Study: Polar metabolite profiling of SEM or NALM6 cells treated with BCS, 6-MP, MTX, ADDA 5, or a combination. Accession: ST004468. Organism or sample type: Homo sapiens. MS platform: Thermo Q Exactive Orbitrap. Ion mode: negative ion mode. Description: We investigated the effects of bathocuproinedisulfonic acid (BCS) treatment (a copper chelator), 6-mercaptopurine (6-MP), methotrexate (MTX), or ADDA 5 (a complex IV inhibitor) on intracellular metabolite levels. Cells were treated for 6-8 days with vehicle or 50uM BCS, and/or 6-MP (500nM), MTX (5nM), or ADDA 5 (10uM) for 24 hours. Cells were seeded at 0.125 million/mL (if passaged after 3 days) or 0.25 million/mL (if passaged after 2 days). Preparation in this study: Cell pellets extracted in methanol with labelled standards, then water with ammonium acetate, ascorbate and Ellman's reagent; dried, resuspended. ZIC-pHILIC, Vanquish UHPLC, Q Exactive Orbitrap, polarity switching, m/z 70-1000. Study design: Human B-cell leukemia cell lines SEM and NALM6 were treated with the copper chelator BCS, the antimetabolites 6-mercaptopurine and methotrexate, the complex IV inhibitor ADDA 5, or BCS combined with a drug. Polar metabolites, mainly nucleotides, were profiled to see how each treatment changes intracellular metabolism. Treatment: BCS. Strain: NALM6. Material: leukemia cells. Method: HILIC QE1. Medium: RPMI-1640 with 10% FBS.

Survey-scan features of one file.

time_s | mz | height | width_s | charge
371 | 183.078 | 1.3e6 | 18 | -
371 | 136.041 | 1.3e6 | 24 | -
371 | 201.052 | 1.1e6 | 19 | -
371 | 150.002 | 1.1e6 | 14 | -
371 | 330.047 | 1.1e6 | 10 | -
371 | 181.062 | 9.3e5 | 18 | -
371 | 307.970 | 9.1e5 | 6 | -
371 | 248.078 | 9.0e5 | 8 | -
371 | 273.062 | 8.8e5 | 6 | -
371 | 171.041 | 8.7e5 | 16 | -
371 | 166.015 | 8.2e5 | 35 | -
371 | 180.013 | 7.4e5 | 18 | -
371 | 245.078 | 7.3e5 | 8 | -
371 | 148.033 | 6.7e5 | 16 | -
371 | 150.067 | 6.6e5 | 21 | -
371 | 129.031 | 6.4e5 | 42 | -
371 | 323.007 | 6.3e5 | 8 | -
371 | 286.057 | 6.1e5 | 8 | -
371 | 244.008 | 6.1e5 | 8 | -
371 | 113.996 | 6.0e5 | 13 | -
371 | 114.020 | 6.0e5 | 24 | -
371 | 104.036 | 5.3e5 | 14 | -
371 | 115.040 | 5.1e5 | 22 | -
371 | 127.040 | 4.9e5 | 21 | -
371 | 294.084 | 4.4e5 | 8 | -
371 | 232.974 | 4.3e5 | 6 | -
372 | 180.067 | 6.4e6 | 13 | 1
372 | 190.094 | 6.0e6 | 11 | -
372 | 175.025 | 5.7e6 | 8 | -
372 | 138.020 | 5.5e6 | 11 | -
372 | 138.986 | 5.2e6 | 10 | -
372 | 152.989 | 2.9e6 | 22 | -
372 | 289.030 | 2.6e6 | 8 | -
372 | 172.025 | 2.2e6 | 22 | -
372 | 162.041 | 2.2e6 | 16 | -
372 | 167.005 | 2.1e6 | 11 | -
372 | 118.015 | 1.9e6 | 16 | -
372 | 243.051 | 1.7e6 | 9 | -
372 | 125.025 | 1.5e6 | 21 | -
372 | 137.036 | 1.5e6 | 21 | -
372 | 272.089 | 1.5e6 | 11 | -
372 | 292.068 | 1.5e6 | 8 | -
372 | 152.035 | 1.3e6 | 21 | -
372 | 217.036 | 1.2e6 | 21 | -
372 | 154.981 | 1.2e6 | 22 | -
372 | 351.012 | 1.1e6 | 8 | -
372 | 246.062 | 9.4e5 | 8 | -
372 | 214.036 | 9.0e5 | 8 | -
372 | 317.052 | 9.0e5 | 5 | -
372 | 283.265 | 8.9e5 | 9 | -
372 | 321.047 | 8.6e5 | 7 | -
372 | 303.975 | 8.3e5 | 7 | -
372 | 523.133 | 8.1e5 | 7 | -
372 | 143.035 | 8.1e5 | 16 | -
372 | 122.991 | 7.7e5 | 16 | -
372 | 273.977 | 7.6e5 | 8 | -
372 | 144.030 | 7.4e5 | 16 | -
372 | 332.063 | 7.2e5 | 8 | -
372 | 201.088 | 7.1e5 | 21 | -
372 | 131.024 | 6.2e5 | 13 | -
372 | 186.087 | 6.1e5 | 10 | -
372 | 169.008 | 6.1e5 | 11 | -
372 | 124.040 | 5.9e5 | 10 | -
372 | 276.073 | 5.8e5 | 6 | -
372 | 155.035 | 5.5e5 | 10 | -
372 | 242.177 | 5.5e5 | 8 | -
372 | 163.077 | 5.4e5 | 10 | -
372 | 289.057 | 5.3e5 | 8 | -
372 | 116.983 | 5.0e5 | 6 | -
372 | 316.068 | 5.0e5 | 16 | -
372 | 200.057 | 5.0e5 | 8 | -
372 | 189.091 | 4.9e5 | 8 | -
372 | 314.053 | 4.6e5 | 8 | -
372 | 74.025 | 4.6e5 | 13 | -
372 | 118.051 | 4.6e5 | 14 | -
372 | 329.100 | 4.5e5 | 8 | -
372 | 342.045 | 4.4e5 | 3 | -
372 | 487.096 | 4.2e5 | 7 | -
372 | 290.967 | 4.2e5 | 6 | -
372 | 272.041 | 4.2e5 | 8 | -
372 | 291.073 | 4.2e5 | 8 | -
373 | 229.987 | 2.0e6 | 8 | -
374 | 218.036 | 6.2e6 | 6 | -
374 | 94.981 | 5.8e6 | 8 | -
374 | 169.992 | 5.7e6 | 24 | -
374 | 182.010 | 5.2e6 | 63 | 1
374 | 206.031 | 5.0e6 | 14 | -
374 | 322.003 | 4.4e6 | 8 | -
374 | 165.041 | 4.3e6 | 11 | -
374 | 181.992 | 4.1e6 | 11 | -
374 | 135.030 | 4.0e6 | 19 | -
374 | 228.997 | 3.9e6 | 8 | 1
374 | 278.013 | 3.6e6 | 8 | 1
374 | 106.996 | 3.3e6 | 11 | -
374 | 138.002 | 3.3e6 | 10 | -
374 | 461.076 | 2.8e6 | 8 | 1
374 | 230.067 | 2.7e6 | 8 | 1
374 | 364.053 | 2.6e6 | 7 | -
374 | 201.041 | 2.6e6 | 21 | -
374 | 259.046 | 2.4e6 | 8 | -
374 | 381.080 | 2.4e6 | 6 | 1
374 | 350.976 | 2.1e6 | 8 | 1
374 | 86.025 | 2.0e6 | 11 | -
374 | 255.233 | 1.9e6 | 8 | 1
374 | 319.988 | 1.9e6 | 8 | 1
374 | 113.025 | 1.8e6 | 21 | -
374 | 361.023 | 1.8e6 | 6 | -
374 | 276.988 | 1.8e6 | 6 | -
374 | 426.938 | 1.7e6 | 8 | -
374 | 209.031 | 1.7e6 | 8 | -
374 | 492.068 | 1.6e6 | 8 | -
374 | 159.030 | 1.5e6 | 21 | -
374 | 100.041 | 1.4e6 | 13 | -
374 | 189.052 | 1.4e6 | 8 | -
374 | 275.980 | 1.4e6 | 8 | -
374 | 215.020 | 1.4e6 | 10 | -
374 | 277.057 | 1.4e6 | 8 | -
374 | 126.020 | 1.3e6 | 22 | -
374 | 151.997 | 1.2e6 | 10 | -
374 | 123.057 | 1.2e6 | 13 | -
374 | 126.905 | 1.2e6 | 10 | -
374 | 102.020 | 1.1e6 | 16 | -
374 | 229.977 | 1.1e6 | 8 | -
374 | 373.023 | 1.1e6 | 6 | -
374 | 168.013 | 1.0e6 | 11 | -
374 | 183.030 | 1.0e6 | 13 | -
374 | 185.987 | 9.9e5 | 26 | -
374 | 406.068 | 9.8e5 | 8 | -
374 | 123.015 | 9.8e5 | 11 | -
374 | 98.025 | 9.6e5 | 40 | -
374 | 151.061 | 9.4e5 | 11 | -
374 | 405.048 | 9.4e5 | 8 | -
374 | 408.048 | 9.4e5 | 10 | -
374 | 213.041 | 9.1e5 | 21 | -
374 | 549.988 | 9.1e5 | 19 | 1
374 | 563.107 | 8.9e5 | 8 | 1
374 | 251.066 | 8.6e5 | 10 | -
374 | 189.041 | 8.4e5 | 21 | -
374 | 231.012 | 8.1e5 | 8 | -
374 | 460.079 | 8.0e5 | 8 | -
374 | 140.035 | 8.0e5 | 24 | -
374 | 523.076 | 7.8e5 | 4 | -
374 | 245.039 | 7.8e5 | 6 | -
374 | 219.051 | 7.6e5 | 10 | -
374 | 294.994 | 7.5e5 | 6 | -
374 | 319.079 | 7.3e5 | 10 | -
374 | 790.940 | 7.3e5 | 6 | -
374 | 169.014 | 7.3e5 | 21 | -
374 | 247.094 | 7.2e5 | 7 | -
374 | 357.095 | 7.1e5 | 8 | -
374 | 182.046 | 6.9e5 | 11 | -
374 | 181.026 | 6.7e5 | 18 | -
374 | 131.035 | 6.6e5 | 18 | -
374 | 183.041 | 6.3e5 | 18 | -
374 | 132.019 | 6.1e5 | 8 | -
374 | 156.030 | 6.0e5 | 8 | -
374 | 401.057 | 6.0e5 | 6 | -
374 | 449.075 | 5.9e5 | 11 | -
374 | 474.087 | 5.8e5 | 5 | -
374 | 311.089 | 5.7e5 | 8 | -
374 | 157.124 | 5.7e5 | 8 | -
374 | 158.046 | 5.3e5 | 14 | -
374 | 465.071 | 5.3e5 | 5 | -
374 | 187.073 | 4.9e5 | 8 | -
374 | 422.005 | 4.7e5 | 5 | -
374 | 137.025 | 4.7e5 | 11 | -
374 | 410.961 | 4.7e5 | 10 | -
374 | 132.030 | 4.7e5 | 10 | -
374 | 184.062 | 4.7e5 | 8 | -
374 | 154.023 | 4.5e5 | 10 | -
374 | 360.026 | 4.5e5 | 5 | -
374 | 463.055 | 4.3e5 | 5 | -
374 | 453.089 | 4.3e5 | 5 | -
374 | 168.030 | 4.1e5 | 11 | -
374 | 303.053 | 4.1e5 | 5 | -
374 | 379.070 | 4.1e5 | 6 | -
375 | 323.063 | 4.6e6 | 9 | 1
375 | 407.064 | 4.4e6 | 7 | 1
375 | 403.061 | 4.0e6 | 8 | 1
375 | 586.993 | 3.0e6 | 8 | 1
375 | 406.044 | 2.9e6 | 7 | 1
375 | 320.044 | 2.2e6 | 6 | -
375 | 375.075 | 2.2e6 | 6 | 1
375 | 277.038 | 1.6e6 | 5 | -
375 | 363.039 | 1.4e6 | 8 | -
375 | 406.993 | 1.4e6 | 8 | -
375 | 319.048 | 6.8e5 | 10 | -
375 | 350.073 | 6.6e5 | 10 | -
375 | 253.003 | 5.8e5 | 5 | -
375 | 404.045 | 4.7e5 | 8 | -
376 | 270.008 | 4.8e6 | 5 | 1
376 | 382.064 | 4.0e6 | 6 | -
376 | 390.050 | 3.6e6 | 6 | -
376 | 409.044 | 3.0e6 | 8 | 1
376 | 327.048 | 2.8e6 | 6 | 1
376 | 155.000 | 2.4e6 | 8 | -
376 | 262.057 | 1.9e6 | 8 | -
376 | 245.972 | 1.9e6 | 8 | -
376 | 323.043 | 1.5e6 | 7 | -
376 | 397.042 | 1.1e6 | 7 | -
376 | 233.048 | 1.1e6 | 5 | -
376 | 234.062 | 1.0e6 | 8 | -
376 | 380.987 | 9.9e5 | 7 | -
376 | 229.036 | 8.5e5 | 8 | -
376 | 389.054 | 8.0e5 | 6 | -
376 | 293.176 | 7.9e5 | 9 | -
376 | 263.023 | 7.6e5 | 5 | -
376 | 514.031 | 6.9e5 | 7 | -
376 | 398.058 | 6.2e5 | 8 | -
376 | 362.042 | 5.7e5 | 4 | -
376 | 353.994 | 5.7e5 | 5 | -
376 | 222.062 | 5.4e5 | 4 | -
376 | 374.079 | 5.3e5 | 6 | -
376 | 261.043 | 5.1e5 | 5 | -
376 | 425.004 | 5.0e5 | 8 | -
376 | 243.062 | 4.9e5 | 5 | -
376 | 318.046 | 4.4e5 | 13 | -
376 | 277.995 | 4.3e5 | 5 | -
382 | 152.059 | 4.2e5 | 14 | -
384 | 320.063 | 3.3e6 | 5 | -
384 | 231.051 | 2.9e6 | 5 | -
384 | 335.044 | 2.5e6 | 4 | -
384 | 257.031 | 1.7e6 | 5 | 1
384 | 229.987 | 1.1e6 | 4 | -
384 | 151.997 | 8.2e5 | 5 | -
384 | 403.556 | 6.9e5 | 5 | -
384 | 455.041 | 6.0e5 | 10 | -
384 | 245.031 | 5.7e5 | 4 | -
384 | 222.062 | 5.6e5 | 5 | -
384 | 228.013 | 5.3e5 | 4 | -
384 | 274.057 | 5.3e5 | 11 | -
384 | 229.036 | 4.6e5 | 5 | -
387 | 85.004 | 8.7e5 | 46 | -
388 | 141.020 | 6.5e6 | 8 | 1
388 | 231.051 | 3.4e6 | 6 | -
388 | 153.020 | 2.7e6 | 8 | -
388 | 138.002 | 2.1e6 | 13 | -
388 | 276.988 | 1.1e6 | 5 | -
388 | 155.993 | 1.0e6 | 16 | -
388 | 151.996 | 9.8e5 | 6 | -
388 | 215.020 | 7.8e5 | 13 | -
388 | 217.036 | 7.3e5 | 13 | -
388 | 790.939 | 6.8e5 | 6 | -
388 | 122.991 | 5.9e5 | 26 | -
388 | 449.075 | 5.4e5 | 5 | -
388 | 408.060 | 5.1e5 | 10 | -
388 | 263.041 | 5.0e5 | 6 | -
388 | 394.944 | 4.9e5 | 5 | -
388 | 183.030 | 4.3e5 | 8 | -
390 | 426.938 | 1.1e6 | 6 | 1
390 | 298.003 | 9.4e5 | 6 | -
390 | 245.031 | 6.8e5 | 7 | -
390 | 421.044 | 5.5e5 | 7 | -
390 | 335.017 | 4.7e6 | 7 | -
390 | 365.054 | 3.6e6 | 8 | 1
390 | 138.986 | 3.5e6 | 19 | -
390 | 206.031 | 2.9e6 | 18 | -
390 | 382.966 | 2.9e6 | 6 | -
390 | 167.005 | 2.7e6 | 10 | -
390 | 109.041 | 2.5e6 | 11 | -
390 | 181.992 | 2.5e6 | 11 | -
390 | 153.031 | 2.2e6 | 26 | -
390 | 293.052 | 2.1e6 | 6 | 1
390 | 209.031 | 1.9e6 | 10 | -
390 | 162.041 | 1.9e6 | 13 | -
390 | 175.025 | 1.9e6 | 16 | -
390 | 110.025 | 1.9e6 | 24 | -
390 | 437.075 | 1.4e6 | 5 | -
390 | 229.959 | 1.3e6 | 5 | -
390 | 353.054 | 1.2e6 | 10 | 1
390 | 159.030 | 1.1e6 | 11 | -
390 | 168.013 | 1.1e6 | 13 | -
390 | 346.079 | 1.1e6 | 9 | 1
390 | 259.046 | 1.0e6 | 6 | -
390 | 246.062 | 1.0e6 | 11 | -
390 | 283.265 | 9.6e5 | 5 | -
390 | 230.067 | 9.4e5 | 6 | -
390 | 350.054 | 9.3e5 | 6 | -
390 | 219.051 | 9.0e5 | 11 | -
390 | 123.015 | 8.7e5 | 10 | -
390 | 121.041 | 8.6e5 | 13 | -
390 | 383.065 | 8.4e5 | 8 | -
390 | 125.025 | 8.2e5 | 10 | -
390 | 157.062 | 8.1e5 | 10 | -
390 | 294.084 | 7.9e5 | 5 | -
390 | 402.992 | 7.8e5 | 7 | 1
390 | 291.975 | 7.7e5 | 6 | -
390 | 293.177 | 7.5e5 | 5 | -
390 | 303.036 | 7.0e5 | 5 | -
390 | 362.042 | 7.0e5 | 8 | -
390 | 318.084 | 6.8e5 | 5 | -
390 | 273.977 | 6.7e5 | 4 | -
390 | 334.059 | 6.7e5 | 6 | -
390 | 275.980 | 6.5e5 | 5 | -
390 | 212.075 | 6.1e5 | 16 | -
390 | 305.052 | 5.9e5 | 7 | -
390 | 321.066 | 5.9e5 | 5 | -
390 | 377.073 | 5.7e5 | 8 | 1
390 | 415.100 | 5.7e5 | 6 | -
390 | 74.025 | 5.6e5 | 18 | -
390 | 291.009 | 5.5e5 | 8 | -
390 | 378.049 | 5.3e5 | 8 | -
390 | 465.070 | 5.2e5 | 8 | -
390 | 325.998 | 5.2e5 | 12 | -
390 | 401.067 | 5.1e5 | 5 | -
390 | 228.997 | 5.0e5 | 8 | -
390 | 81.046 | 5.0e5 | 24 | -
390 | 163.077 | 4.7e5 | 11 | -
390 | 311.089 | 4.7e5 | 6 | -
390 | 362.055 | 4.6e5 | 6 | 1
390 | 160.992 | 4.6e5 | 10 | -
390 | 414.078 | 4.5e5 | 5 | -
390 | 212.057 | 4.5e5 | 16 | -
390 | 224.003 | 4.4e5 | 7 | -
390 | 161.046 | 4.4e5 | 6 | -
390 | 192.030 | 4.3e5 | 10 | -
390 | 405.086 | 4.3e5 | 6 | -
390 | 157.014 | 4.2e5 | 16 | -
390 | 164.039 | 4.1e5 | 13 | -
390 | 132.019 | 4.1e5 | 8 | -
390 | 352.058 | 4.0e5 | 6 | -
390 | 243.063 | 4.0e5 | 6 | -
391 | 467.086 | 5.9e5 | 7 | -
391 | 331.556 | 5.2e5 | 6 | -
391 | 393.080 | 4.4e5 | 8 | 1
391 | 380.065 | 4.3e5 | 11 | -
392 | 128.036 | 5.1e6 | 45 | -
392 | 82.030 | 9.5e5 | 27 | -
392 | 200.998 | 6.2e5 | 51 | -
392 | 189.041 | 4.9e5 | 10 | -
392 | 375.086 | 4.1e5 | 10 | 1
395 | 363.039 | 3.8e6 | 8 | 1
395 | 201.041 | 2.2e6 | 13 | -
395 | 338.078 | 1.8e6 | 3 | -
395 | 277.038 | 1.2e6 | 3 | -
395 | 165.029 | 9.9e5 | 5 | -
395 | 396.971 | 8.4e5 | 6 | -
395 | 170.994 | 7.4e5 | 5 | -
395 | 367.070 | 6.4e5 | 4 | -
395 | 345.075 | 6.2e5 | 11 | -
395 | 328.014 | 5.7e5 | 3 | -
395 | 95.980 | 5.3e5 | 6 | -
395 | 76.970 | 5.0e5 | 10 | -
395 | 377.054 | 5.0e5 | 4 | -
395 | 116.983 | 4.8e5 | 10 | -
395 | 130.999 | 4.7e5 | 8 | -
395 | 369.085 | 4.7e5 | 4 | -
398 | 664.119 | 2.1e6 | 9 | 1
398 | 166.044 | 4.5e6 | 10 | -
401 | 320.998 | 6.8e6 | 10 | -
401 | 341.019 | 5.5e6 | 4 | 1
401 | 89.025 | 4.4e6 | 6 | -
401 | 363.039 | 3.9e6 | 6 | 1
401 | 316.991 | 3.7e6 | 12 | -
401 | 181.992 | 3.3e6 | 6 | -
401 | 313.024 | 3.2e6 | 4 | 1
401 | 211.002 | 3.1e6 | 11 | -
401 | 117.019 | 3.0e6 | 18 | -
401 | 321.045 | 2.9e6 | 5 | -
401 | 167.045 | 2.7e6 | 6 | -
401 | 382.966 | 2.7e6 | 4 | -
401 | 369.014 | 2.4e6 | 6 | 1
401 | 355.052 | 2.4e6 | 4 | 1
401 | 291.054 | 2.3e6 | 4 | -
401 | 329.073 | 2.0e6 | 4 | -
401 | 307.989 | 2.0e6 | 5 | 1
401 | 293.050 | 1.9e6 | 5 | -
401 | 202.036 | 1.9e6 | 8 | -
401 | 262.062 | 1.8e6 | 3 | -
401 | 209.031 | 1.7e6 | 5 | -
401 | 299.063 | 1.5e6 | 3 | -
401 | 353.054 | 1.4e6 | 6 | 1
401 | 293.069 | 1.4e6 | 3 | -
401 | 291.084 | 1.4e6 | 16 | 1
401 | 276.987 | 1.3e6 | 3 | -
401 | 80.965 | 1.3e6 | 19 | -
401 | 170.010 | 1.2e6 | 26 | -
401 | 277.038 | 1.1e6 | 3 | -
401 | 365.084 | 1.1e6 | 8 | 1
401 | 229.977 | 1.0e6 | 4 | -
401 | 245.972 | 9.9e5 | 3 | -
401 | 174.013 | 9.5e5 | 6 | -
401 | 349.014 | 9.0e5 | 3 | -
401 | 418.996 | 8.7e5 | 3 | -
401 | 166.015 | 8.1e5 | 5 | -
401 | 343.035 | 7.8e5 | 5 | -
401 | 242.177 | 7.6e5 | 4 | -
401 | 459.046 | 7.5e5 | 11 | -
401 | 305.033 | 7.4e5 | 3 | -
401 | 258.023 | 7.3e5 | 8 | -
401 | 191.039 | 7.0e5 | 5 | -
401 | 371.029 | 6.9e5 | 6 | -
401 | 290.057 | 6.5e5 | 4 | -
401 | 234.062 | 6.3e5 | 12 | -
401 | 351.012 | 6.1e5 | 4 | -
401 | 157.124 | 5.9e5 | 18 | -
401 | 248.078 | 5.5e5 | 3 | -
401 | 393.040 | 5.3e5 | 5 | -
401 | 177.031 | 5.1e5 | 18 | -
401 | 357.068 | 5.0e5 | 3 | -
